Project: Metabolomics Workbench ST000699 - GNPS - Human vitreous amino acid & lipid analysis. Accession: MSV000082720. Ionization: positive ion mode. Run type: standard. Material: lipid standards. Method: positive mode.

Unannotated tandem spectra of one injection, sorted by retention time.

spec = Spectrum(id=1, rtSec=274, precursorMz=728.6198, mz_array=np.array([113.1326,149.0234,167.0339,261.1440,261.1542,279.1585,391.2839]), intensity_array=np.array([13,33,13,2,3,16,100]))

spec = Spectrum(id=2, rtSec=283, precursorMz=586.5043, mz_array=np.array([59.0646,88.1131,102.1303,127.1127,327.2495,355.2962,383.3122,397.2805,397.3006,413.2636,413.2866,425.3274,425.3608,569.4349]), intensity_array=np.array([4,100,3,3,20,13,11,2,4,48,10,16,38,11]))

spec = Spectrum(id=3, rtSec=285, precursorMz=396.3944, mz_array=np.array([59.0627,89.0671,136.1568,154.0328,172.0446,177.1097,187.9193,216.9515,256.9667,275.8768,275.9332,289.9913,290.0117,295.1920,313.2043,336.2336,361.2456,378.2734,379.2554,379.2748,379.2974,396.3901]), intensity_array=np.array([100,12,5,5,4,6,11,6,7,7,14,19,10,34,13,8,11,25,33,11,17,67]))

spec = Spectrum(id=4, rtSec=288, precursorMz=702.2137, mz_array=np.array([149.0447,207.0313,223.0630,266.9984,281.0505,285.0088,297.0818,299.0607,315.0930,341.0173,355.0691,359.0283,371.1008,429.0881,445.1190,463.1294,503.1061,519.1378,651.1422,667.1738,685.1858,702.2114]), intensity_array=np.array([2,2,14,9,16,2,10,3,3,25,64,4,60,43,42,2,2,3,2,13,2,100]))

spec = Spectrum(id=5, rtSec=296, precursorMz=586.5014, mz_array=np.array([59.0623,88.1131,133.0874,177.1111,196.0986,327.2484,383.3099,397.2921,411.3460,413.2642,414.2671,425.3271,425.3614,569.4003,569.4231,569.4382,586.4974]), intensity_array=np.array([5,66,2,2,3,10,10,10,2,27,3,4,33,3,3,3,100]))

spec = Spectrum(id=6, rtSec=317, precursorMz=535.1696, mz_array=np.array([207.0327,223.0630,256.9649,266.9957,274.9686,281.0525,313.1145,324.9819,341.0104,355.0756,370.8822,371.0978,414.9551,428.9221,429.0895,430.8983,432.9713,445.1091,446.8211,474.8743,475.0027,518.2342]), intensity_array=np.array([15,44,41,9,5,28,6,6,15,22,9,23,100,7,32,8,20,24,9,14,10,11]))

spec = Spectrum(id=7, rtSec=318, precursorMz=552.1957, mz_array=np.array([73.0479,207.0318,209.0112,223.0631,225.0424,265.0198,266.9990,281.0499,297.0822,299.0615,313.1134,315.0922,341.0178,355.0693,359.0287,371.1007,429.0887,445.1201,517.1591,535.1695,552.1957]), intensity_array=np.array([2,35,5,100,17,4,8,67,5,9,17,2,27,34,4,19,41,54,2,15,29]))

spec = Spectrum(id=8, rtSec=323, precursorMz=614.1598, mz_array=np.array([207.0309,223.0629,224.0628,225.0604,281.0507,282.0506,283.0487,297.0818,298.0828,299.0783,300.0606,301.0583,355.0700,356.0687,357.0686,373.0916,375.0758,402.9796,491.0540,507.0839,597.1334,614.1624]), intensity_array=np.array([8,21,7,11,46,23,44,31,14,43,7,13,39,23,61,12,7,6,9,8,32,100]))

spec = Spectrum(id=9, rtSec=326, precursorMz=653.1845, mz_array=np.array([59.0628,119.0861,413.2625,424.8498,424.8905,470.8792,484.8859,486.8770,510.8004,510.9568,514.9299,532.8687,532.9223,549.1364,550.9487,564.9752,590.8029,590.8638,590.9127,592.8571,637.0936,653.1906]), intensity_array=np.array([39,18,36,7,6,6,6,15,6,6,6,6,19,7,5,7,7,5,7,7,5,100]))

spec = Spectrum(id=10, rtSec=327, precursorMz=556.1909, mz_array=np.array([207.0306,209.0327,268.9988,283.0459,285.0535,299.0854,303.0526,343.0149,344.0046,357.0567,357.0755,357.0935,358.0543,358.0710,359.0664,371.1170,373.0940,375.0947,431.0933,433.0824,449.1152,556.1835]), intensity_array=np.array([20,37,31,19,27,49,22,50,23,18,47,18,18,24,100,30,61,82,20,33,54,37]))

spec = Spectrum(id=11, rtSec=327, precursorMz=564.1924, mz_array=np.array([149.0461,207.0309,207.0415,223.0575,225.0438,261.9879,266.9962,279.9734,281.0538,285.0165,299.0647,341.0110,355.0699,371.0988,429.0804,429.1074,445.1067,445.1243,476.0089,501.8257,504.2187,564.1976]), intensity_array=np.array([5,10,5,38,13,4,27,5,33,6,6,23,100,79,31,5,20,4,7,5,10,33]))

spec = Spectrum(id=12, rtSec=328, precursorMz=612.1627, mz_array=np.array([73.0471,147.0651,207.0296,223.0631,225.0472,267.0045,281.0511,285.0106,297.0802,299.0636,341.0114,341.0274,355.0677,371.1023,400.9870,475.0022,489.0547,505.0822,563.0748,579.0984,595.1328,612.1641]), intensity_array=np.array([2,4,4,10,2,6,36,3,21,9,4,2,42,7,10,23,5,5,14,4,16,100]))

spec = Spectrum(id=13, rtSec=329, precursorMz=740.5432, mz_array=np.array([88.1144,88.1224,349.2243,350.3316,350.3408,740.5410]), intensity_array=np.array([27,3,2,3,17,100]))

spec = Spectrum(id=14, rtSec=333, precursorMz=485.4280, mz_array=np.array([59.0639,265.2672,374.0089,427.3014,485.4309]), intensity_array=np.array([33,4,3,3,100]))

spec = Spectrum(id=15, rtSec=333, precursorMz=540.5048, mz_array=np.array([59.0599,59.0665,133.0860,177.1120,221.1368,327.1979,414.2623,523.4020]), intensity_array=np.array([7,4,15,4,19,100,7,45]))

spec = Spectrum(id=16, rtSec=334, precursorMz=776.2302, mz_array=np.array([149.0441,207.0320,221.0848,223.0637,266.9998,281.0513,285.0078,297.0818,299.0605,341.0178,355.0702,359.0310,371.1019,389.1152,415.0383,429.0894,445.1202,503.1078,519.1399,725.1657,741.1942,776.2318]), intensity_array=np.array([1,1,1,6,5,15,2,6,3,15,43,2,46,3,3,23,24,16,6,1,17,100]))

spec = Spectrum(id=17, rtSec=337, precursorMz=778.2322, mz_array=np.array([223.0630,281.0505,283.0504,299.0728,341.0192,343.0155,355.0699,356.0706,357.0677,371.1003,372.1026,373.0989,429.0901,430.0895,431.0870,445.1205,446.1199,447.1179,505.1055,521.1362,743.1911,778.2291]), intensity_array=np.array([4,7,4,3,5,5,14,8,14,15,9,15,6,4,10,6,5,10,8,3,15,100]))

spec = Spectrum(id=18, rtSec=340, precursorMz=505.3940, mz_array=np.array([59.0640,127.1118,327.2518,385.2575,400.9932,505.3983]), intensity_array=np.array([55,3,9,21,16,100]))

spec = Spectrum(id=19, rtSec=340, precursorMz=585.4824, mz_array=np.array([59.0635,59.0742,196.9778,413.2679,508.3337,525.3337,526.3353,585.4844]), intensity_array=np.array([33,4,2,6,1,5,1,100]))

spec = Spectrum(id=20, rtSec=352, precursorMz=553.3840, mz_array=np.array([221.0855,222.0924,267.9984,281.0488,296.0979,313.1792,342.0265,355.0688,356.0697,371.1027,372.0977,372.1099,405.0681,430.0919,446.1125,448.9220,468.0594,473.3554,493.2511,518.1553,536.1718,553.3878]), intensity_array=np.array([4,2,3,2,2,18,2,4,4,3,5,2,3,8,4,1,1,3,2,10,9,100]))

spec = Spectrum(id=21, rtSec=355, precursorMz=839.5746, mz_array=np.array([449.3441,579.5333,822.5468,839.5733]), intensity_array=np.array([3,100,11,14]))

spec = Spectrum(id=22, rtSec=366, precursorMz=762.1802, mz_array=np.array([147.0671,184.0757,221.0783,281.0424,400.9955,534.9724,549.0095,608.9772,623.0498,639.0663,655.0954,655.1163,658.4656,680.4964,711.1067,711.1247,717.5841,727.1387,732.0840,742.1635,745.1584,762.1867]), intensity_array=np.array([12,10,11,20,9,87,7,8,61,7,46,9,38,7,16,8,47,29,7,9,66,100]))

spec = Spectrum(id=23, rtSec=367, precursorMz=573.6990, mz_array=np.array([71.0871,125.1070,126.1117,127.1099,155.1447,156.1438,207.1886,299.2219,328.2622,355.2846,356.2872,368.0860,369.2698,378.2709,383.3159,384.3193,411.3421,412.3503,440.3772,458.2389,573.7040]), intensity_array=np.array([2,3,3,2,5,2,3,2,3,7,28,2,7,4,45,90,13,28,5,4,100]))

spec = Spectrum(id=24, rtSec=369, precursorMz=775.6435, mz_array=np.array([184.0734,717.5897,775.6427]), intensity_array=np.array([25,100,11]))

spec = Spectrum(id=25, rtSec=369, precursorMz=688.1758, mz_array=np.array([207.0354,209.0253,223.0631,224.0681,267.0088,281.0478,282.0450,283.0461,297.0801,299.0835,355.0709,356.0735,357.0688,371.1009,372.0980,373.0980,375.0852,429.0914,431.0898,449.0922,581.0961,688.1771]), intensity_array=np.array([6,4,10,4,4,13,4,6,8,5,28,14,40,15,7,30,3,3,10,3,7,100]))

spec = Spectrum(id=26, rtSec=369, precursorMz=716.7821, mz_array=np.array([184.0748]), intensity_array=np.array([100]))

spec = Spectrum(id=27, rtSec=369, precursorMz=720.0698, mz_array=np.array([86.0990,124.9994,184.0738,185.0766,186.0792,701.5853]), intensity_array=np.array([3,4,100,32,12,4]))

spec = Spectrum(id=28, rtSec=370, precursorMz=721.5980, mz_array=np.array([184.0729,185.0773,186.0792,187.0832,392.2878,541.5223,664.5126,664.5439,665.5256,703.5931,717.5857,718.5891,719.5632,721.6024]), intensity_array=np.array([22,10,10,2,1,2,2,1,3,1,3,5,3,100]))

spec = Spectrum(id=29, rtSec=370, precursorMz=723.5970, mz_array=np.array([510.5132,516.5179,534.5198,540.5275,664.5210,723.5958]), intensity_array=np.array([1,1,1,12,28,100]))

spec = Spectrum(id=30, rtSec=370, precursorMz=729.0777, mz_array=np.array([59.0654,184.0729,184.0956,185.0771,516.5009,517.5129,535.5236,540.5375,556.5075,557.5061,680.4993,681.4973,699.5371,717.5861,718.5901,729.0783]), intensity_array=np.array([3,46,3,4,6,2,3,3,38,20,43,33,3,100,79,55]))

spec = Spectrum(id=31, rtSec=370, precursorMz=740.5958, mz_array=np.array([556.5056,557.5084,680.4966,681.4993]), intensity_array=np.array([13,57,14,100]))

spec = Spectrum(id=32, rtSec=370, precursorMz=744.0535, mz_array=np.array([264.2591,473.2229,477.2878,516.5158,517.5122,534.5129,534.5315,556.5085,556.5247,557.5000,681.5070,684.5046,714.5039,714.5154,740.5535,740.6111,744.0496]), intensity_array=np.array([1,1,4,6,1,4,2,7,2,17,18,7,2,4,7,1,100]))

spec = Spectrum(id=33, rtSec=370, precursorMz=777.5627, mz_array=np.array([184.0728,185.0793,186.0788,480.7941,556.5145,680.4990,696.4647,701.5786,718.0198,718.5958,719.5964,739.5510,739.5747,747.5571,777.5613]), intensity_array=np.array([28,6,5,3,5,8,2,4,6,20,100,6,12,20,21]))

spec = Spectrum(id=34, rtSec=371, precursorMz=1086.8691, mz_array=np.array([104.1065,184.0721,680.4719,680.5059,717.5880,739.5699,739.6241,740.5496,740.5829,1026.0693,1086.8713]), intensity_array=np.array([3,17,10,9,100,73,4,4,18,3,76]))

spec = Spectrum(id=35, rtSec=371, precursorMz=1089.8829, mz_array=np.array([104.1093,664.5277,680.5144,681.4782,699.4774,723.5773,723.6030,723.6489,739.5736,740.5641,1089.8853]), intensity_array=np.array([2,9,10,3,4,4,16,5,100,19,40]))

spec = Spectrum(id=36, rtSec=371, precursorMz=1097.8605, mz_array=np.array([680.4927,739.5703,1097.8583]), intensity_array=np.array([14,100,52]))

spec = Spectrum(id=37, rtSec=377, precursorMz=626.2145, mz_array=np.array([73.0483,207.0315,223.0632,225.0433,266.9992,281.0513,285.0109,297.0833,299.0613,341.0186,355.0700,359.0298,371.1015,429.0889,445.1201,519.1385,626.2147]), intensity_array=np.array([2,5,20,3,17,28,4,12,5,22,87,3,100,20,37,6,93]))

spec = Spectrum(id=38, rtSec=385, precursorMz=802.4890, mz_array=np.array([59.0660,223.9697,445.2039,463.2153,481.2254,532.2200,532.2393,532.2590,550.2181,653.1235,715.4484,802.4890]), intensity_array=np.array([2,1,13,6,1,7,20,4,1,2,64,100]))

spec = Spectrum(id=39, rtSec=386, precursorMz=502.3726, mz_array=np.array([111.0930,313.2064,313.2451,313.2701,327.2518,341.2311,341.2693,355.2894,467.4059,485.3455,485.3977,502.3790]), intensity_array=np.array([5,9,21,12,63,100,25,21,17,15,4,86]))

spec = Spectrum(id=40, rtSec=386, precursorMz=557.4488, mz_array=np.array([59.0635,413.2635,496.9614,557.4492]), intensity_array=np.array([84,12,4,100]))

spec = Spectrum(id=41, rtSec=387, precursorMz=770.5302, mz_array=np.array([579.5320,580.5344,581.5397,753.5544]), intensity_array=np.array([15,24,100,9]))

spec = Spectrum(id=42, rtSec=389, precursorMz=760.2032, mz_array=np.array([147.0656,149.0445,221.0847,281.0502,326.9654,341.0152,355.0673,371.1018,400.9859,415.0365,460.9521,475.0034,503.1141,549.0203,563.0740,637.0914,653.1254,725.1578,743.1617,743.1813,760.2031]), intensity_array=np.array([4,5,10,7,4,3,6,4,3,16,28,19,3,35,4,100,74,12,6,8,69]))

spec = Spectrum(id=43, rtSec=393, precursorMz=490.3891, mz_array=np.array([57.0718,83.0861,88.1163,100.1123,100.1344,127.1107,128.1179,256.9646,300.2289,301.2263,327.2218,327.2507,328.2368,328.2556,329.1964,329.2192,329.2592,357.2861,371.2405,455.3327,473.1408,490.3924]), intensity_array=np.array([4,4,4,45,3,9,7,3,13,7,3,33,8,45,3,6,85,8,20,5,3,100]))

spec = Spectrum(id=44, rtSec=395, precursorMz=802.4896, mz_array=np.array([222.0124,445.2026,463.2109,532.2308,579.5449,715.4561,733.4494,799.9583,802.4903]), intensity_array=np.array([3,24,9,37,8,80,5,2,100]))

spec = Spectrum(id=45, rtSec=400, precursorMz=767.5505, mz_array=np.array([579.5296,580.5378,580.5979,581.5388,582.5436,767.5512]), intensity_array=np.array([4,37,3,29,100,70]))

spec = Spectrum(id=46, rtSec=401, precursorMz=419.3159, mz_array=np.array([71.0861,85.1061,127.1520,149.0233,167.0390,229.1445,229.1853,230.1794,254.9973,256.9607,258.1752,275.1581,275.1698,316.9681,332.9726,337.1487,338.9692,340.9520,358.9514,384.3185,384.3494,419.3185]), intensity_array=np.array([17,6,16,88,8,10,11,12,7,12,17,8,10,8,9,6,10,9,19,100,9,76]))

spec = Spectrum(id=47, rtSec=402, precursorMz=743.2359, mz_array=np.array([59.0656,352.3494,445.0156,620.7816,637.0839,743.2466]), intensity_array=np.array([38,10,11,14,5,100]))

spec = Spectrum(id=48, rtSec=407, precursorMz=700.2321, mz_array=np.array([147.0665,221.0835,223.0631,267.0005,281.0500,297.0808,326.9656,341.0168,355.0695,369.1206,371.0977,387.1301,400.9840,415.0361,429.0860,489.0557,503.1044,519.1409,577.1237,593.1550,683.2032,700.2339]), intensity_array=np.array([4,11,5,13,21,4,4,5,84,7,78,3,13,11,7,13,7,6,20,84,5,100]))

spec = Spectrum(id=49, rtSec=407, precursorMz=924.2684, mz_array=np.array([221.0827,223.0627,266.9974,281.0518,295.1014,297.0817,299.0609,341.0176,355.0699,359.0280,371.1008,415.0389,429.0875,445.1197,503.1054,519.1358,577.1219,651.1492,667.1741,873.1947,889.2343,924.2698]), intensity_array=np.array([1,2,2,5,1,2,1,6,23,1,25,1,20,15,3,3,1,1,1,1,12,100]))

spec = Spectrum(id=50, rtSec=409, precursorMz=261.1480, mz_array=np.array([98.9754,99.9787,114.0578,124.0294,140.0022,140.9582,141.0068,159.0003,159.0337,159.9986,160.0425,177.0123,178.0157,178.0430,201.0001,201.0261,201.0678]), intensity_array=np.array([100,29,2,2,11,8,17,52,37,17,24,21,15,9,3,6,5]))

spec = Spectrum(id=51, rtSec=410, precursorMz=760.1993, mz_array=np.array([207.0316,223.0636,266.9952,281.0512,285.0139,297.0833,299.0619,341.0128,355.0689,371.1004,373.0678,373.0964,429.0898,445.1157,447.0949,447.1107,474.9889,563.0703,637.0986,653.1211,757.7659,760.2002]), intensity_array=np.array([2,7,5,10,1,3,3,3,40,46,1,1,10,6,1,1,1,1,2,4,1,100]))

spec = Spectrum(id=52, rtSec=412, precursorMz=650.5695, mz_array=np.array([88.1116,391.2851,413.2678,553.4184,563.4136,570.4370,570.4564,650.5642]), intensity_array=np.array([24,8,5,6,27,3,9,100]))

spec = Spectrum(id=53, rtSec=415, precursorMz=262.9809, mz_array=np.array([82.9967,98.9765,99.9781,101.0149,104.9926,105.0012,105.0274,121.0367,143.0171,143.0287,143.0564,143.0679,161.0277,161.0582,180.0104,180.9746,180.9903,203.0359,203.0711,203.1173,220.9702,262.9797]), intensity_array=np.array([3,12,7,11,49,18,4,4,21,18,17,4,7,14,2,12,9,21,5,5,21,100]))

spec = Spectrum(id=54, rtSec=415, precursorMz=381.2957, mz_array=np.array([102.1255,127.1123,154.9363,172.9411,176.9352,195.1227,214.9494,214.9936,233.0048,240.9790,260.9590,260.9708,274.8908,278.9644,280.1066,298.9534,313.8992,320.9485,321.0123,321.0560,381.2979]), intensity_array=np.array([2,1,2,5,1,2,4,2,2,3,15,2,1,7,3,4,2,1,2,4,100]))

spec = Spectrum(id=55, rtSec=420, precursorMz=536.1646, mz_array=np.array([73.0487,147.0650,149.0449,207.0305,221.0844,223.0623,265.0186,281.0508,299.0612,326.9657,341.0189,355.0699,359.0228,415.0357,503.1063,519.1373,536.1625]), intensity_array=np.array([2,10,5,2,7,3,5,94,14,15,11,2,2,30,33,26,100]))

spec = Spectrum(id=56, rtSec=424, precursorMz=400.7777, mz_array=np.array([124.9985,163.0127,166.0606,309.2078,327.2195,345.2281,400.7718]), intensity_array=np.array([5,8,2,100,27,2,16]))

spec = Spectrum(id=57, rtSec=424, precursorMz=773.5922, mz_array=np.array([184.0726,492.3408,579.5317,601.5155,725.5040,762.5974,773.5875]), intensity_array=np.array([16,3,3,8,16,100,13]))

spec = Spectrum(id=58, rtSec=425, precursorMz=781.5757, mz_array=np.array([433.2675,492.2722,492.3412,511.3226,579.5334,646.4448,654.2789,741.4718,762.5923,763.5962,781.5731]), intensity_array=np.array([1,1,25,1,6,6,2,2,2,1,100]))

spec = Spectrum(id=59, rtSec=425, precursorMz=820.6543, mz_array=np.array([184.0731,762.5980,820.6516]), intensity_array=np.array([12,100,15]))

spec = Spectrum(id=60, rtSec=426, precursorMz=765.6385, mz_array=np.array([184.0733,185.0766,186.0782,579.5329,580.5368,762.6003]), intensity_array=np.array([100,37,27,12,98,11]))

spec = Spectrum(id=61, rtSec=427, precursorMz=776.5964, mz_array=np.array([198.0902,198.1125,355.0779,385.1133,416.2271,429.0760,574.5300,579.5356,585.5430,601.5226,627.2670,672.4659,741.1807,741.2142,768.6005,768.6359,774.0925]), intensity_array=np.array([100,5,7,5,14,5,6,20,6,9,12,29,16,13,57,6,3]))

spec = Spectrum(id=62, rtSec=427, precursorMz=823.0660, mz_array=np.array([184.0738,185.0796,186.0835,492.3418,579.5312,580.5455,591.3220,601.5295,602.5198,725.4937,726.5199,763.5859,763.6135,764.6043,784.5787,785.5753,785.6063,819.9872,823.0761]), intensity_array=np.array([12,4,3,4,10,7,3,3,5,3,5,5,4,100,15,9,5,2,32]))

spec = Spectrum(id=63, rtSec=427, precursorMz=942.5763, mz_array=np.array([264.2684,504.4986,516.5045,534.5235,552.5345,579.5392,601.5268,725.5248,744.5119,784.5759,784.6140,860.5662,939.5446,942.5726]), intensity_array=np.array([12,3,5,69,22,2,2,2,2,13,3,10,1,100]))
